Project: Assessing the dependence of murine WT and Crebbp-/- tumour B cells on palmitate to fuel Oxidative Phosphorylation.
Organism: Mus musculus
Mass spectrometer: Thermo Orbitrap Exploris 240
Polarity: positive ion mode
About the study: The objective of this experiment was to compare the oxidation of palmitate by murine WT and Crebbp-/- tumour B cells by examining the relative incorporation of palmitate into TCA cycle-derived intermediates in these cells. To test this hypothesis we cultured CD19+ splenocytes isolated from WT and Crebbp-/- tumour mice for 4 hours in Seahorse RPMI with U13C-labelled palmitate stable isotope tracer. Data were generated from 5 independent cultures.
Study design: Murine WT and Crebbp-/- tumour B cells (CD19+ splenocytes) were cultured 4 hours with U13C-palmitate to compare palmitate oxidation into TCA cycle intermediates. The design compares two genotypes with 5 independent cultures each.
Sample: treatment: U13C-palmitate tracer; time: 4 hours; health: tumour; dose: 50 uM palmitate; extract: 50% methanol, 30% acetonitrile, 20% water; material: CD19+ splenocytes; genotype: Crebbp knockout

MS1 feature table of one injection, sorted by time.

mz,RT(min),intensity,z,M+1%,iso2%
162.112,7.26,2.5e5,-,-,-
212.053,7.26,1.4e5,-,-,-
416.028,7.26,6.7e4,-,-,-
119.070,7.27,6.4e4,-,-,-
421.174,7.27,6.3e4,-,-,-
506.205,7.27,5.7e4,-,-,-
518.114,7.27,5.6e4,-,-,-
212.083,7.29,2.1e5,-,-,-
234.084,7.29,7.6e4,-,-,-
72.081,7.29,5.7e4,-,-,-
148.124,7.30,1.1e6,-,-,-
191.103,7.30,1.0e5,-,-,-
402.129,7.30,9.9e4,-,-,-
203.052,7.30,6.2e4,-,-,-
596.092,7.30,5.8e4,-,-,-
570.180,7.32,6.5e5,1,14,11
695.195,7.32,1.2e5,-,-,-
381.074,7.32,1.2e5,-,-,-
216.095,7.32,6.3e4,-,-,-
587.249,7.32,5.7e4,-,-,-
574.095,7.33,2.9e5,1,15,-
359.092,7.33,1.8e5,-,-,-
169.986,7.33,1.5e5,-,-,-
524.135,7.33,1.2e5,-,-,-
176.092,7.33,8.9e4,-,-,-
464.636,7.33,8.4e4,-,-,-
113.084,7.33,7.1e4,-,-,-
820.209,7.33,6.8e4,-,-,-
500.072,7.33,6.2e4,-,-,-
149.023,7.33,6.0e4,-,-,-
673.212,7.35,1.2e5,-,-,-
486.102,7.35,7.4e4,-,-,-
318.170,7.35,6.7e4,-,-,-
295.001,7.35,6.2e4,-,-,-
89.051,7.35,5.7e4,-,-,-
194.102,7.36,9.2e5,1,7,-
337.110,7.36,2.1e5,-,-,-
405.190,7.36,2.0e5,-,-,-
861.148,7.36,9.9e4,-,-,-
546.614,7.36,8.7e4,-,-,-
183.102,7.36,7.2e4,-,-,-
204.995,7.36,6.4e4,-,-,-
247.140,7.38,1.3e5,-,-,-
525.044,7.38,1.2e5,-,-,-
438.061,7.38,1.1e5,-,-,-
854.196,7.38,6.2e4,-,-,-
401.214,7.38,5.8e4,-,-,-
329.280,7.38,5.6e4,-,-,-
817.113,7.38,5.5e4,-,-,-
523.048,7.40,5.2e5,-,-,-
587.139,7.40,4.8e5,-,-,-
712.154,7.40,3.7e5,1,20,21
462.125,7.40,3.1e5,-,-,-
775.073,7.40,1.8e5,-,-,-
349.118,7.40,1.2e5,-,-,-
710.570,7.40,1.1e5,-,-,-
837.169,7.40,9.0e4,-,-,-
400.029,7.40,7.4e4,-,-,-
294.134,7.40,6.7e4,-,-,-
753.607,7.40,6.5e4,-,-,-
501.066,7.41,1.3e6,1,10,17
376.051,7.41,9.1e5,1,8,15
648.063,7.41,2.8e5,-,-,-
518.093,7.41,2.7e5,-,-,-
718.198,7.41,1.2e5,-,-,-
404.077,7.41,8.2e4,-,-,-
589.135,7.41,7.8e4,-,-,-
84.045,7.41,7.1e4,-,-,-
393.078,7.41,7.0e4,-,-,-
172.152,7.41,6.5e4,-,-,-
582.547,7.41,6.5e4,-,-,-
89.071,7.41,5.9e4,-,-,-
167.049,7.41,5.6e4,-,-,-
199.169,7.41,5.5e4,-,-,-
626.081,7.43,1.1e6,1,16,23
143.049,7.43,4.0e5,-,-,-
757.139,7.43,2.2e5,-,-,-
751.096,7.43,2.0e5,-,-,-
114.055,7.43,1.8e5,-,-,-
514.276,7.43,1.2e5,-,-,-
325.143,7.43,1.1e5,-,-,-
429.198,7.43,7.1e4,-,-,-
127.019,7.43,6.0e4,-,-,-
421.233,7.43,6.0e4,-,-,-
634.120,7.43,5.8e4,-,-,-
182.190,7.43,5.7e4,-,-,-
773.078,7.44,6.6e5,1,23,-
175.123,7.44,5.8e5,-,-,-
507.110,7.44,4.1e5,1,14,23
632.124,7.44,3.3e5,-,-,-
214.102,7.44,2.2e5,-,-,-
212.137,7.44,1.9e5,-,-,-
876.111,7.44,1.8e5,-,-,-
585.555,7.44,1.2e5,-,-,-
108.011,7.44,1.2e5,-,-,-
765.109,7.44,9.3e4,-,-,-
344.151,7.44,8.6e4,-,-,-
226.994,7.44,7.2e4,-,-,-
811.159,7.44,7.1e4,-,-,-
87.044,7.44,7.1e4,-,-,-
702.601,7.44,6.1e4,-,-,-
700.081,7.44,5.7e4,-,-,-
776.076,7.44,5.5e4,-,-,-
212.088,7.46,8.4e5,-,-,-
212.106,7.46,2.3e5,-,-,-
257.080,7.46,1.7e5,-,-,-
395.025,7.46,1.2e5,-,-,-
127.021,7.46,1.2e5,-,-,-
593.183,7.46,1.2e5,-,-,-
387.036,7.46,1.2e5,-,-,-
882.153,7.46,1.1e5,-,-,-
336.148,7.46,9.7e4,-,-,-
210.043,7.46,9.6e4,-,-,-
529.092,7.46,9.1e4,-,-,-
808.145,7.46,7.4e4,-,-,-
566.084,7.46,7.3e4,-,-,-
398.021,7.46,7.3e4,-,-,-
492.238,7.46,7.2e4,-,-,-
398.033,7.47,5.3e5,-,-,-
715.129,7.47,1.8e5,-,-,-
413.998,7.47,1.1e5,-,-,-
212.114,7.47,1.1e5,-,-,-
843.212,7.47,1.0e5,-,-,-
362.084,7.47,9.8e4,-,-,-
779.121,7.47,9.3e4,-,-,-
216.159,7.47,7.1e4,-,-,-
745.638,7.47,6.5e4,-,-,-
336.087,7.47,6.2e4,-,-,-
691.601,7.47,6.2e4,-,-,-
156.077,7.49,1.2e6,-,-,-
174.087,7.49,1.6e5,-,-,-
628.592,7.49,1.2e5,-,-,-
676.187,7.49,1.0e5,-,-,-
588.142,7.49,7.1e4,-,-,-
133.072,7.49,7.0e4,-,-,-
840.144,7.49,6.2e4,-,-,-
465.099,7.50,3.7e5,1,18,-
859.151,7.50,3.3e5,1,29,-
215.070,7.50,2.8e5,-,-,-
132.073,7.50,2.7e5,-,-,-
734.136,7.50,2.3e5,-,-,-
609.122,7.50,2.3e5,1,24,-
590.114,7.50,1.7e5,-,-,-
469.198,7.50,1.2e5,-,-,-
430.073,7.50,9.0e4,-,-,-
330.010,7.50,7.0e4,-,-,-
279.159,7.50,6.5e4,-,-,-
524.051,7.50,6.3e4,-,-,-
212.069,7.50,6.1e4,-,-,-
587.249,7.50,5.9e4,-,-,-
97.040,7.50,5.8e4,-,-,-
76.076,7.50,5.8e4,-,-,-
186.124,7.52,7.0e5,-,-,-
93.065,7.52,1.7e5,-,-,-
212.108,7.52,1.7e5,-,-,-
301.143,7.52,1.1e5,-,-,-
273.019,7.52,1.1e5,-,-,-
671.629,7.52,8.3e4,-,-,-
801.202,7.52,7.3e4,-,-,-
481.098,7.52,7.1e4,-,-,-
269.247,7.52,6.9e4,-,-,-
209.154,7.52,6.0e4,-,-,-
202.144,7.52,5.9e4,-,-,-
200.128,7.52,5.5e4,-,-,-
91.052,7.52,5.5e4,-,-,-
343.164,7.53,1.2e6,1,10,-
212.089,7.53,6.9e5,-,-,-
148.004,7.53,3.8e5,-,-,-
472.265,7.53,2.1e5,-,-,-
230.096,7.53,1.7e5,-,-,-
420.015,7.53,1.1e5,-,-,-
146.980,7.53,8.3e4,-,-,-
820.209,7.53,7.5e4,-,-,-
295.000,7.53,7.1e4,-,-,-
117.102,7.53,6.8e4,-,-,-
532.721,7.53,6.1e4,-,-,-
484.107,7.55,7.6e5,1,13,18
551.172,7.55,1.4e5,-,-,-
280.092,7.55,1.3e5,-,-,-
114.066,7.55,1.2e5,-,-,-
421.599,7.55,1.0e5,-,-,-
388.342,7.55,6.1e4,-,-,-
524.135,7.55,6.0e4,-,-,-
133.074,7.56,6.8e5,-,-,-
506.088,7.56,1.4e5,-,-,-
527.143,7.56,1.2e5,-,-,-
695.196,7.56,1.2e5,-,-,-
500.071,7.56,9.8e4,-,-,-
290.072,7.56,6.4e4,-,-,-
169.986,7.58,2.3e5,-,-,-
132.071,7.58,1.2e5,-,-,-
193.095,7.58,8.8e4,-,-,-
85.076,7.58,5.6e4,-,-,-
570.180,7.60,5.9e5,1,21,13
359.092,7.60,2.1e5,-,-,-
589.650,7.60,7.6e4,-,-,-
632.687,7.60,5.8e4,-,-,-
381.074,7.61,1.5e5,-,-,-
109.076,7.61,1.3e5,-,-,-
464.636,7.61,1.2e5,-,-,-
98.071,7.61,9.1e4,-,-,-
212.075,7.61,6.8e4,-,-,-
406.203,7.61,6.4e4,-,-,-
414.141,7.61,5.8e4,-,-,-
139.050,7.61,5.5e4,-,-,-
129.066,7.63,3.0e5,-,-,-
592.162,7.63,1.1e5,-,-,-
291.069,7.63,1.0e5,-,-,-
216.066,7.63,9.7e4,-,-,-
235.077,7.63,6.8e4,-,-,-
181.122,7.63,5.7e4,-,-,-
462.143,7.63,5.7e4,-,-,-
419.316,7.63,5.4e4,-,-,-
170.058,7.64,4.6e5,-,-,-
381.146,7.64,1.7e5,-,-,-
507.672,7.64,1.2e5,2,47,-
616.288,7.64,8.1e4,-,-,-
275.091,7.64,7.4e4,-,-,-
410.111,7.64,5.8e4,-,-,-
250.051,7.66,9.9e5,-,-,-
367.165,7.66,2.7e5,-,-,-
518.663,7.66,7.7e4,-,-,-
212.034,7.66,6.8e4,-,-,-
442.156,7.66,5.9e4,-,-,-
110.071,7.67,1.7e5,-,-,-
106.086,7.67,1.7e5,-,-,-
413.119,7.67,7.9e4,-,-,-
613.216,7.67,6.8e4,-,-,-
405.200,7.69,2.8e5,-,-,-
157.080,7.69,1.8e5,-,-,-
256.059,7.69,8.5e4,-,-,-
136.087,7.69,7.1e4,-,-,-
434.039,7.69,5.9e4,-,-,-
217.130,7.70,9.3e5,1,10,-
148.080,7.70,7.6e5,-,-,-
219.136,7.70,7.5e5,1,7,-
110.027,7.70,4.7e5,-,-,-
339.621,7.70,3.8e5,-,-,-
550.709,7.70,2.0e5,-,-,-
321.115,7.70,1.0e5,-,-,-
220.133,7.70,9.2e4,-,-,-
427.154,7.70,8.1e4,-,-,-
166.975,7.70,7.1e4,-,-,-
158.081,7.70,6.9e4,-,-,-
252.049,7.70,5.9e4,-,-,-
194.085,7.72,1.1e6,-,-,-
405.209,7.72,1.2e5,-,-,-
186.124,7.74,6.0e5,-,-,-
469.705,7.74,7.3e4,-,-,-
312.326,7.74,6.0e4,-,-,-
338.342,7.74,5.4e4,-,-,-
656.253,7.75,8.5e5,1,24,15
461.139,7.75,3.4e5,-,-,-
445.667,7.75,1.2e5,-,-,-
178.059,7.75,8.3e4,-,-,-
396.112,7.75,8.0e4,-,-,-
380.134,7.75,7.9e4,-,-,-
212.117,7.75,6.4e4,-,-,-
416.028,7.75,6.0e4,-,-,-
226.050,7.77,1.3e5,-,-,-
340.123,7.77,1.1e5,-,-,-
399.120,7.77,1.0e5,-,-,-
548.198,7.77,8.7e4,-,-,-
212.110,7.77,8.7e4,-,-,-
423.647,7.77,8.2e4,-,-,-
294.134,7.77,5.8e4,-,-,-
226.159,7.77,5.8e4,-,-,-
181.097,7.77,5.7e4,-,-,-
191.040,7.78,4.8e5,-,-,-
402.128,7.78,3.7e5,-,-,-
591.234,7.78,2.0e5,-,-,-
147.085,7.78,1.4e5,-,-,-
529.287,7.78,1.2e5,-,-,-
188.092,7.78,1.2e5,-,-,-
189.123,7.78,1.0e5,-,-,-
505.161,7.78,1.0e5,-,-,-
420.638,7.78,9.7e4,-,-,-
337.097,7.78,8.7e4,-,-,-
210.072,7.78,8.6e4,-,-,-
198.120,7.78,7.2e4,-,-,-
286.201,7.78,6.6e4,-,-,-
780.340,7.78,5.7e4,-,-,-
132.077,7.80,1.2e6,-,-,-
542.181,7.80,2.0e5,-,-,-
223.144,7.80,1.8e5,-,-,-
198.124,7.80,1.3e5,-,-,-
251.054,7.80,9.2e4,-,-,-
72.081,7.80,6.8e4,-,-,-
123.100,7.80,5.8e4,-,-,-
302.139,7.80,5.7e4,-,-,-
316.285,7.80,5.4e4,-,-,-
148.074,7.81,1.1e6,-,-,-
380.146,7.81,9.3e5,-,-,-
315.128,7.81,7.2e5,1,17,-
185.032,7.81,4.0e5,-,-,-
337.110,7.81,2.7e5,-,-,-
151.048,7.81,2.7e5,-,-,-
195.121,7.81,2.3e5,-,-,-
171.076,7.81,2.3e5,-,-,-
331.093,7.81,1.9e5,-,-,-
225.054,7.81,1.7e5,-,-,-
315.115,7.81,1.7e5,-,-,-
340.154,7.81,1.6e5,-,-,-
151.090,7.81,1.3e5,-,-,-
499.144,7.81,1.0e5,-,-,-
447.692,7.81,1.0e5,-,-,-
666.133,7.81,8.1e4,-,-,-
483.179,7.81,8.1e4,-,-,-
493.107,7.81,7.4e4,-,-,-
168.113,7.81,7.4e4,-,-,-
436.142,7.81,7.2e4,-,-,-
483.167,7.81,6.9e4,-,-,-
370.186,7.81,6.4e4,-,-,-
211.133,7.81,6.2e4,-,-,-
239.149,7.81,5.8e4,-,-,-
194.085,7.83,1.2e6,-,-,-
293.146,7.83,7.6e5,1,16,-
477.162,7.83,3.5e5,-,-,-
130.053,7.83,2.9e5,-,-,-
461.184,7.83,1.8e5,-,-,-
526.203,7.83,1.5e5,1,41,-
131.047,7.83,1.3e5,-,-,-
366.211,7.83,9.9e4,-,-,-
203.085,7.83,8.0e4,-,-,-
564.162,7.83,7.6e4,-,-,-
428.654,7.83,7.0e4,-,-,-
198.128,7.83,6.2e4,-,-,-
143.082,7.83,6.1e4,-,-,-
300.645,7.83,6.1e4,-,-,-
304.103,7.83,6.1e4,-,-,-
592.238,7.83,6.0e4,-,-,-
152.032,7.84,3.0e5,-,-,-
130.053,7.84,2.6e5,-,-,-
132.054,7.84,2.3e5,-,-,-
447.170,7.84,1.3e5,-,-,-
130.045,7.84,1.2e5,-,-,-
429.198,7.84,9.0e4,-,-,-
255.232,7.84,7.8e4,-,-,-
192.159,7.84,7.3e4,-,-,-
119.090,7.84,6.4e4,-,-,-
130.070,7.84,6.2e4,-,-,-
591.221,7.84,5.8e4,-,-,-
130.029,7.84,5.5e4,-,-,-
147.082,7.86,3.2e5,-,-,-
147.052,7.86,2.0e5,-,-,-
147.102,7.86,1.9e5,-,-,-
152.093,7.86,9.7e4,-,-,-
214.127,7.86,8.2e4,-,-,-
147.059,7.86,8.1e4,-,-,-
550.709,7.86,7.5e4,-,-,-
634.271,7.86,7.2e4,-,-,-
252.049,7.86,7.0e4,-,-,-
377.138,7.86,6.2e4,-,-,-
147.061,7.86,6.1e4,-,-,-
505.222,7.86,6.1e4,-,-,-
426.182,7.86,5.7e4,-,-,-
146.092,7.87,2.0e5,-,-,-
463.146,7.87,1.2e5,-,-,-
301.100,7.87,1.1e5,-,-,-
103.087,7.87,9.8e4,-,-,-
147.093,7.87,9.3e4,-,-,-
236.081,7.87,6.2e4,-,-,-
317.077,7.89,1.3e5,-,-,-
323.094,7.89,1.2e5,-,-,-
133.063,7.89,1.1e5,-,-,-
147.087,7.89,1.0e5,-,-,-
528.165,7.89,9.2e4,-,-,-
212.113,7.89,9.1e4,-,-,-
433.153,7.89,7.2e4,-,-,-
301.112,7.91,1.6e5,-,-,-
516.122,7.91,1.0e5,-,-,-
512.187,7.91,7.5e4,-,-,-
134.058,7.91,6.2e4,-,-,-
344.149,7.92,6.8e5,1,13,-
87.055,7.92,4.9e5,-,-,-
388.113,7.92,2.3e5,-,-,-
126.022,7.92,2.1e5,-,-,-
116.034,7.92,1.4e5,-,-,-
366.131,7.92,1.2e5,-,-,-
303.061,7.92,1.0e5,-,-,-
449.130,7.92,8.5e4,-,-,-
175.133,7.92,6.3e4,-,-,-
88.039,7.92,6.2e4,-,-,-
80.050,7.92,6.1e4,-,-,-
498.172,7.92,5.9e4,-,-,-
388.342,7.92,5.5e4,-,-,-
169.086,7.92,5.4e4,-,-,-
155.043,7.94,6.3e5,-,-,-
177.025,7.94,3.1e5,-,-,-
287.084,7.94,6.8e4,-,-,-
125.071,7.94,6.6e4,-,-,-
90.055,7.95,7.1e5,-,-,-
349.068,7.95,8.6e4,-,-,-
196.057,7.95,6.2e4,-,-,-
194.085,7.97,1.2e6,-,-,-
370.052,7.97,6.5e5,1,13,-
106.077,7.97,4.5e5,-,-,-
637.136,7.97,4.3e5,1,30,-
581.140,7.97,3.0e5,1,20,-
212.034,7.97,5.6e4,-,-,-
